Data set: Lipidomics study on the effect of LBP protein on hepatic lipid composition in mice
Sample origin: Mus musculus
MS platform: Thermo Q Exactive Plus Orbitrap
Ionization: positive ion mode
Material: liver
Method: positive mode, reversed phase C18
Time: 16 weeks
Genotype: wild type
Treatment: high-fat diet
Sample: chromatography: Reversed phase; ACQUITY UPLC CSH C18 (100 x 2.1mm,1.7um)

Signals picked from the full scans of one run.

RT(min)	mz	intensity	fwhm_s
14.52	699.5944	1.0e5	6
14.52	715.5485	9.1e4	7
14.52	642.6062	7.1e4	6
14.57	673.5781	2.1e5	7
14.57	662.7577	1.4e5	6
14.59	1022.3094	6.3e5	7
14.59	1021.3106	4.1e5	7
14.62	1007.2949	1.5e6	7
14.62	876.8051	5.4e5	6
14.62	874.7897	3.9e5	6
14.62	902.8209	1.7e5	8
14.62	881.7620	1.5e5	26
14.62	879.7471	1.3e5	14
14.62	848.7736	1.3e5	8
14.62	906.8510	7.9e4	16
14.64	269.2272	1.6e5	6
14.66	904.7638	7.4e4	8
14.69	909.7210	1.5e5	10
14.69	655.5691	9.1e4	5
14.73	970.7614	7.3e4	25
14.75	261.1324	9.7e4	100
14.78	711.5152	1.3e5	7
14.80	721.5816	3.4e5	7
14.80	699.5996	3.4e5	7
14.80	1517.4294	3.2e5	6
14.80	690.5849	2.8e5	8
14.80	695.5417	1.3e5	8
14.80	718.6192	9.8e4	8
14.80	786.7044	7.5e4	6
14.82	632.6376	1.6e6	7
14.82	688.6042	3.7e5	7
14.82	800.7206	1.0e5	7
14.82	710.6333	7.6e4	26
14.85	736.6492	1.1e5	10
14.85	550.5953	9.0e4	8
14.92	906.7802	2.2e5	14
14.92	911.7359	1.9e5	15
14.92	294.8671	1.2e5	108
14.94	833.5885	1.3e6	7
14.94	839.6704	6.7e5	7
